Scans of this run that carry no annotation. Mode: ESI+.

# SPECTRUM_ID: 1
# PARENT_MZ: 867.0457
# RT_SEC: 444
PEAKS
355.2646 = 7%;
373.2700 = 8%;
614.3967 = 4%;
623.4108 = 4%;
727.5356 = 12%;
728.5343 = 7%;
745.5385 = 20%;
746.5458 = 10%;
763.5539 = 15%;
764.5500 = 8%;
781.5601 = 19%;
782.5660 = 12%;
799.5802 = 20%;
800.5715 = 10%;
818.5455 = 44%;
819.0454 = 38%;
819.5448 = 19%;
820.0532 = 8%;
821.0482 = 5%;
837.5192 = 100%;
838.5226 = 52%;
839.5233 = 16%;
843.5317 = 6%

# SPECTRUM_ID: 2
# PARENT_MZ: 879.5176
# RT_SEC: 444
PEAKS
355.2620 = 29%;
356.2691 = 9%;
373.2743 = 19%;
634.8818 = 5%;
821.5495 = 8%;
822.5693 = 8%;
825.5389 = 6%;
837.5124 = 31%;
838.5258 = 13%;
839.5381 = 5%;
840.5336 = 7%;
843.5337 = 100%;
844.5449 = 50%;
845.5461 = 14%;
857.5133 = 5%;
879.5101 = 62%

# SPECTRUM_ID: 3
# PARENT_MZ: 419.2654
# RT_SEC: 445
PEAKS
337.2525 = 4%;
355.2637 = 100%;
356.2681 = 28%;
410.2570 = 5%;
411.2231 = 6%

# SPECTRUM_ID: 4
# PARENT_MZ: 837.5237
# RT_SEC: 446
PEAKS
355.2704 = 1%;
447.2359 = 2%;
465.2512 = 1%;
829.5297 = 1%;
834.4511 = 1%;
837.5167 = 100%

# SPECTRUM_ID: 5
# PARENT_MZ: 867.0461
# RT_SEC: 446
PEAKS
295.1698 = 7%;
339.9565 = 6%;
355.2635 = 31%;
356.2598 = 5%;
373.2791 = 9%;
374.2772 = 9%;
419.2606 = 6%;
623.4144 = 8%;
623.9178 = 11%;
709.5174 = 12%;
727.5264 = 48%;
728.5380 = 9%;
745.5455 = 26%;
746.5432 = 14%;
763.5492 = 32%;
764.5761 = 15%;
765.5513 = 9%;
781.5622 = 24%;
782.5652 = 15%;
783.5674 = 5%;
796.7751 = 5%;
799.5700 = 24%;
800.5667 = 13%;
818.5403 = 59%;
819.0447 = 50%;
819.5468 = 33%;
820.0601 = 14%;
837.5162 = 100%;
838.0212 = 10%;
838.5211 = 96%;
839.5223 = 33%;
840.5162 = 6%;
841.5287 = 6%;
843.5417 = 9%

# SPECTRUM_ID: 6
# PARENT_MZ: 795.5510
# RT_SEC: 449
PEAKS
245.1574 = 5%;
337.2518 = 7%;
353.2469 = 4%;
355.2636 = 100%;
356.2674 = 16%;
373.2752 = 10%;
709.5201 = 8%;
727.5312 = 11%;
728.5298 = 7%;
745.5420 = 5%;
795.5453 = 8%

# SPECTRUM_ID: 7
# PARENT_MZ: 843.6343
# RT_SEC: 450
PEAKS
337.2501 = 30%;
338.2514 = 9%;
339.2614 = 6%;
355.2636 = 9%;
381.3119 = 5%;
412.2857 = 100%;
413.2887 = 38%;
414.2943 = 9%;
430.2979 = 21%;
431.3014 = 9%;
448.3076 = 17%;
449.3040 = 4%;
768.5583 = 10%;
769.5539 = 6%;
786.5693 = 17%;
787.5789 = 6%;
804.5856 = 9%;
805.5693 = 5%;
822.5883 = 9%;
823.6015 = 7%;
839.5762 = 5%;
840.5882 = 13%;
841.5950 = 8%

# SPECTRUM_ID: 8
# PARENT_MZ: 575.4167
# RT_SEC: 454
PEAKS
133.0832 = 2%;
175.1452 = 3%;
177.0140 = 2%;
221.1372 = 3%;
519.2562 = 2%;
575.4136 = 100%

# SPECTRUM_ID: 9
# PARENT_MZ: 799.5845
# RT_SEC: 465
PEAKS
335.2556 = 27%;
355.2643 = 100%;
356.2706 = 16%;
357.2752 = 16%;
373.2715 = 37%;
375.1804 = 16%;
727.5310 = 44%;
728.1738 = 15%;
728.5281 = 28%

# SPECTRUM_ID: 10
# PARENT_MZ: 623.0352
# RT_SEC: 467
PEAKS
125.9907 = 5%;
289.9430 = 6%;
331.9531 = 7%;
351.9610 = 6%;
353.9512 = 4%;
391.9739 = 3%;
393.9703 = 12%;
395.9640 = 4%;
413.9792 = 7%;
415.9711 = 9%;
455.9888 = 16%;
457.9821 = 5%;
475.9958 = 16%;
477.9890 = 27%;
478.9825 = 5%;
540.0046 = 78%;
541.0089 = 8%;
558.0179 = 27%;
559.0183 = 5%;
623.0324 = 100%

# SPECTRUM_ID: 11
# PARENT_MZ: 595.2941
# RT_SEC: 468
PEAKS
124.0805 = 2%;
158.9633 = 2%;
199.0925 = 2%;
420.2366 = 2%;
437.2068 = 3%;
446.1192 = 2%;
462.2399 = 3%;
463.2500 = 4%;
535.2747 = 27%;
536.2639 = 10%;
553.2813 = 2%;
568.2999 = 3%;
580.2759 = 7%;
595.2906 = 100%

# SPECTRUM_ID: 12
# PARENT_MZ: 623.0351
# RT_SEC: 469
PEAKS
269.9376 = 5%;
289.9418 = 5%;
331.9566 = 5%;
351.9597 = 9%;
393.9695 = 17%;
395.9642 = 4%;
413.9771 = 14%;
415.9760 = 14%;
455.9848 = 15%;
457.9825 = 8%;
475.9953 = 21%;
477.9897 = 33%;
540.0065 = 93%;
541.0046 = 13%;
558.0182 = 32%;
623.0316 = 100%

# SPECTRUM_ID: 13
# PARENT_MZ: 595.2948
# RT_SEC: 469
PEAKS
213.0780 = 1%;
264.2014 = 2%;
312.1658 = 2%;
342.9292 = 1%;
381.1974 = 1%;
448.2377 = 2%;
449.2490 = 2%;
462.2440 = 3%;
463.2539 = 2%;
464.2617 = 3%;
507.2566 = 1%;
520.2454 = 1%;
521.2540 = 3%;
535.2745 = 23%;
536.2668 = 13%;
537.2656 = 2%;
566.2532 = 2%;
567.2574 = 3%;
568.2930 = 2%;
580.2708 = 5%;
581.2842 = 2%;
595.2929 = 100%

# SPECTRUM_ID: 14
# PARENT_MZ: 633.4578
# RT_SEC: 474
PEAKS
319.1993 = 4%;
343.1831 = 10%;
353.2284 = 4%;
631.4025 = 5%;
633.4540 = 100%

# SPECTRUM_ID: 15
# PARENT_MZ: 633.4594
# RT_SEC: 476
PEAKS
89.0585 = 10%;
353.2290 = 6%;
433.1402 = 5%;
572.3109 = 5%;
631.4634 = 5%;
633.4569 = 100%

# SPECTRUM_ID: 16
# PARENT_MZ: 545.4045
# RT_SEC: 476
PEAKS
292.3167 = 4%;
543.2418 = 4%;
545.4044 = 100%

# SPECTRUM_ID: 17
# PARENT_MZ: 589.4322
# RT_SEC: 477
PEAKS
89.0600 = 6%;
197.0982 = 5%;
411.3606 = 11%;
413.3572 = 4%;
589.4314 = 100%

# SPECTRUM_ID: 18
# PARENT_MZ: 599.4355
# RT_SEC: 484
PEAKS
144.0765 = 7%;
178.1203 = 5%;
293.1223 = 5%;
319.1935 = 28%;
325.2102 = 10%;
337.2061 = 100%;
338.2108 = 13%;
355.2131 = 10%;
359.3092 = 5%;
466.2504 = 6%;
479.0467 = 4%

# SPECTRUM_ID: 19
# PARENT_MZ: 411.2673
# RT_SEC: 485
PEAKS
135.1187 = 13%;
147.1156 = 14%;
161.1308 = 29%;
163.1495 = 10%;
175.1490 = 8%;
189.1609 = 7%;
196.1408 = 9%;
237.1087 = 8%;
249.1832 = 10%;
275.2015 = 9%;
276.2027 = 9%;
335.1842 = 10%;
341.2001 = 7%;
353.2905 = 9%;
355.2645 = 23%;
357.2798 = 100%;
358.2780 = 21%;
393.2141 = 8%;
393.7602 = 10%

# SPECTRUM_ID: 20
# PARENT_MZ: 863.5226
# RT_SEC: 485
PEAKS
805.5608 = 11%;
806.5623 = 12%;
821.5231 = 21%;
822.5153 = 11%;
823.5388 = 5%;
827.5413 = 100%;
828.5485 = 62%;
829.5564 = 12%;
863.5180 = 63%

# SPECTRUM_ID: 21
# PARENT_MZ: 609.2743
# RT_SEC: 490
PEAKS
155.0983 = 5%;
200.9542 = 6%;
297.1308 = 5%;
311.2893 = 5%;
337.2711 = 7%;
549.2521 = 10%;
550.2469 = 5%;
567.2487 = 5%;
593.2709 = 5%;
607.2441 = 5%;
609.2700 = 100%

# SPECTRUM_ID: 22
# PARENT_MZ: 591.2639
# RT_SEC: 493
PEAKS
461.2228 = 41%;
531.2413 = 36%;
533.2520 = 100%;
591.2585 = 96%

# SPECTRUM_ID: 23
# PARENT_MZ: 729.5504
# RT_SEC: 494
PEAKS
155.1073 = 5%;
161.1320 = 6%;
163.1453 = 6%;
177.1264 = 6%;
217.1935 = 7%;
227.1804 = 5%;
233.1562 = 8%;
247.1726 = 10%;
275.1762 = 7%;
275.2028 = 16%;
301.2163 = 7%;
337.2770 = 6%;
355.2668 = 50%;
356.2680 = 11%;
357.2788 = 100%;
358.2826 = 31%;
359.2805 = 5%;
373.2756 = 18%;
729.5414 = 8%

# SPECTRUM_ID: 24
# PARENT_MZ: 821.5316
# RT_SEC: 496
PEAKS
339.2679 = 4%;
357.2792 = 8%;
414.2978 = 100%;
415.3047 = 20%;
485.3577 = 6%;
789.5797 = 5%;
821.5267 = 24%

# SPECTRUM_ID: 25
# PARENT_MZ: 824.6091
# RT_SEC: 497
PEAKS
146.0944 = 6%;
339.2627 = 7%;
355.2632 = 8%;
414.3021 = 100%;
415.3004 = 33%;
416.3051 = 10%;
432.3074 = 7%;
505.2639 = 6%;
549.0368 = 5%;
770.5689 = 6%;
788.5868 = 10%;
806.5964 = 6%;
821.5215 = 20%;
822.5284 = 17%

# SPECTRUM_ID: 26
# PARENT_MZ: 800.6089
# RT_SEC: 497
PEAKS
200.9522 = 22%;
355.2594 = 100%;
356.2662 = 33%;
357.2790 = 68%;
397.2574 = 23%;
485.3571 = 35%;
712.5766 = 31%;
729.5496 = 33%;
730.5505 = 51%;
765.5861 = 23%

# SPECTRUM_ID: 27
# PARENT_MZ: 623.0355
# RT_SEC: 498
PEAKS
329.9589 = 4%;
331.9576 = 11%;
333.9534 = 4%;
351.9606 = 8%;
353.9547 = 4%;
373.9666 = 3%;
393.9696 = 12%;
413.9766 = 10%;
415.9726 = 9%;
455.9867 = 17%;
457.9771 = 4%;
475.9929 = 14%;
477.9899 = 28%;
496.0005 = 4%;
540.0066 = 78%;
541.0085 = 9%;
558.0172 = 26%;
623.0315 = 100%

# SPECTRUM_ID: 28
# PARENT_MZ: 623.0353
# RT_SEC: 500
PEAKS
125.9897 = 4%;
289.9439 = 4%;
331.9525 = 8%;
351.9637 = 5%;
353.9606 = 5%;
373.9651 = 4%;
393.9721 = 14%;
413.9781 = 13%;
415.9759 = 10%;
455.9901 = 15%;
457.9865 = 5%;
475.9936 = 18%;
477.9897 = 29%;
478.9945 = 5%;
540.0077 = 94%;
541.0099 = 10%;
558.0145 = 27%;
559.0280 = 4%;
623.0319 = 100%

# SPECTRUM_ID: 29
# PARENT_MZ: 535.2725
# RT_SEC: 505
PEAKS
184.8929 = 3%;
223.0632 = 5%;
225.0404 = 7%;
281.0526 = 3%;
285.0082 = 8%;
293.1380 = 2%;
355.0681 = 11%;
420.2472 = 3%;
435.2512 = 6%;
447.2279 = 5%;
461.2341 = 3%;
462.2461 = 3%;
463.2835 = 3%;
506.2302 = 3%;
507.2757 = 13%;
508.2896 = 6%;
509.2892 = 3%;
533.3185 = 3%;
535.2703 = 100%

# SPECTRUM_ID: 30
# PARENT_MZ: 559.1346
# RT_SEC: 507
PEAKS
73.0460 = 3%;
124.0864 = 2%;
153.0513 = 2%;
180.1208 = 2%;
224.0713 = 2%;
225.0437 = 5%;
227.0514 = 2%;
281.0491 = 2%;
283.0451 = 2%;
287.0075 = 3%;
299.0609 = 2%;
301.0568 = 5%;
355.0679 = 3%;
357.0670 = 3%;
358.0701 = 2%;
365.0713 = 2%;
373.1013 = 2%;
557.2678 = 2%;
557.3839 = 2%;
559.1309 = 100%

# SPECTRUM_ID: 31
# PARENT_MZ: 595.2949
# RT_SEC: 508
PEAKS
533.2542 = 39%;
534.2576 = 18%;
535.2704 = 37%;
536.2769 = 18%;
593.2764 = 100%;
595.2897 = 88%

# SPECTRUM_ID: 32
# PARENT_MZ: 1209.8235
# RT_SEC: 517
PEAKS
1209.8180 = 100%

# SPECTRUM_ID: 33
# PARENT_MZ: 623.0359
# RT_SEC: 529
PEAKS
331.9560 = 8%;
351.9607 = 6%;
393.9704 = 18%;
413.9790 = 9%;
415.9718 = 13%;
455.9868 = 19%;
457.9851 = 6%;
475.9951 = 22%;
477.9907 = 34%;
540.0063 = 100%;
541.0045 = 11%;
558.0161 = 26%;
623.0330 = 100%

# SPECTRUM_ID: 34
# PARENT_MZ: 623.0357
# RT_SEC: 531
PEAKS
269.9379 = 4%;
331.9509 = 7%;
333.9529 = 4%;
351.9583 = 6%;
353.9542 = 5%;
393.9734 = 16%;
395.9698 = 4%;
413.9794 = 9%;
414.9669 = 4%;
415.9740 = 11%;
455.9855 = 12%;
475.9925 = 18%;
477.9897 = 38%;
540.0060 = 76%;
541.0104 = 10%;
558.0159 = 24%;
623.0312 = 100%

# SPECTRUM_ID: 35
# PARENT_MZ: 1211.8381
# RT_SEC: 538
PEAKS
1136.7983 = 2%;
1208.8873 = 2%;
1211.8325 = 100%

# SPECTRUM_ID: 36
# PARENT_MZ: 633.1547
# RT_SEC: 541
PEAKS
223.0612 = 1%;
224.0690 = 1%;
225.0475 = 1%;
267.1204 = 1%;
268.9960 = 1%;
279.8167 = 1%;
281.0536 = 2%;
282.0551 = 1%;
285.0050 = 1%;
286.0038 = 1%;
287.0100 = 2%;
288.0062 = 1%;
299.0695 = 1%;
301.0525 = 1%;
342.0167 = 1%;
355.0626 = 2%;
355.2664 = 1%;
356.0721 = 2%;
357.0684 = 5%;
359.0558 = 1%;
360.0302 = 1%;
371.0986 = 3%;
372.1015 = 1%;
373.0954 = 1%;
629.4786 = 1%;
633.1490 = 100%

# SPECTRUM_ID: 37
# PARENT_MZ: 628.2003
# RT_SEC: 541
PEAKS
73.0466 = 10%;
149.0443 = 7%;
166.0899 = 7%;
167.0525 = 5%;
177.1149 = 7%;
207.0312 = 14%;
223.0624 = 65%;
224.0645 = 21%;
225.0446 = 21%;
226.0399 = 6%;
266.9986 = 8%;
281.0533 = 25%;
282.0546 = 7%;
285.0049 = 40%;
285.9999 = 10%;
287.0072 = 5%;
297.0794 = 6%;
299.0609 = 52%;
300.0622 = 7%;
301.0576 = 8%;
341.0170 = 12%;
355.0728 = 100%;
355.2661 = 5%;
356.0742 = 33%;
357.0685 = 23%;
359.0269 = 22%;
360.0312 = 13%;
361.0237 = 12%;
371.1025 = 21%;
372.1046 = 16%;
373.0972 = 9%;
416.0417 = 5%;
429.0852 = 13%;
430.0791 = 7%;
445.1200 = 9%;
625.0517 = 9%

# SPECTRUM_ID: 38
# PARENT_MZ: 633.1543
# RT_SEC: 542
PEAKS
80.9451 = 1%;
184.8891 = 1%;
210.1143 = 1%;
223.0693 = 3%;
224.0618 = 2%;
225.0585 = 2%;
281.0456 = 1%;
283.0423 = 1%;
285.0104 = 2%;
287.0083 = 1%;
299.0702 = 2%;
301.0638 = 2%;
355.0661 = 3%;
356.0699 = 3%;
357.0662 = 4%;
358.0677 = 3%;
375.0759 = 1%;
633.1506 = 100%

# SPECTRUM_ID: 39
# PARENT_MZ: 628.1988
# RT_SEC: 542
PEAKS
73.0443 = 5%;
149.0425 = 10%;
207.0345 = 8%;
223.0624 = 47%;
224.0665 = 16%;
225.0433 = 16%;
267.0020 = 25%;
268.9840 = 5%;
281.0493 = 12%;
282.0504 = 9%;
283.0460 = 5%;
284.8134 = 5%;
285.0089 = 27%;
287.0095 = 6%;
297.0836 = 7%;
299.0629 = 36%;
300.0638 = 10%;
301.0609 = 11%;
324.9901 = 6%;
334.1996 = 6%;
341.0311 = 8%;
343.0167 = 7%;
355.0716 = 100%;
356.0659 = 14%;
357.0682 = 13%;
358.0680 = 5%;
359.0338 = 21%;
360.0310 = 20%;
371.1007 = 20%;
372.0978 = 7%;
373.0864 = 6%;
429.0934 = 14%;
430.0843 = 9%;
431.0877 = 5%

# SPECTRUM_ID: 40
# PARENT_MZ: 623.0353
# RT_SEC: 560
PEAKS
125.9925 = 4%;
289.9426 = 4%;
331.9547 = 7%;
351.9584 = 4%;
353.9562 = 4%;
393.9716 = 8%;
395.9682 = 4%;
413.9790 = 8%;
415.9743 = 10%;
455.9874 = 10%;
475.9940 = 12%;
477.9912 = 29%;
540.0064 = 75%;
541.0066 = 10%;
558.0159 = 19%;
623.0317 = 100%

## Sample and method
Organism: Homo sapiens
Instrument: maXis
Study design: Untargeted metabolomics of human fecal samples from people with inflammatory bowel disease (Crohn's disease, ulcerative colitis) and healthy people, to relate metabolite profiles to disease group and severity. Runs include extraction blanks, no-injection blanks and standard mixes.
Preparation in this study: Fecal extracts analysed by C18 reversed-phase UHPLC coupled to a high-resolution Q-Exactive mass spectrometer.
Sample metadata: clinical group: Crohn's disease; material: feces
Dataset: IBD Severity Part 2 Human Samples
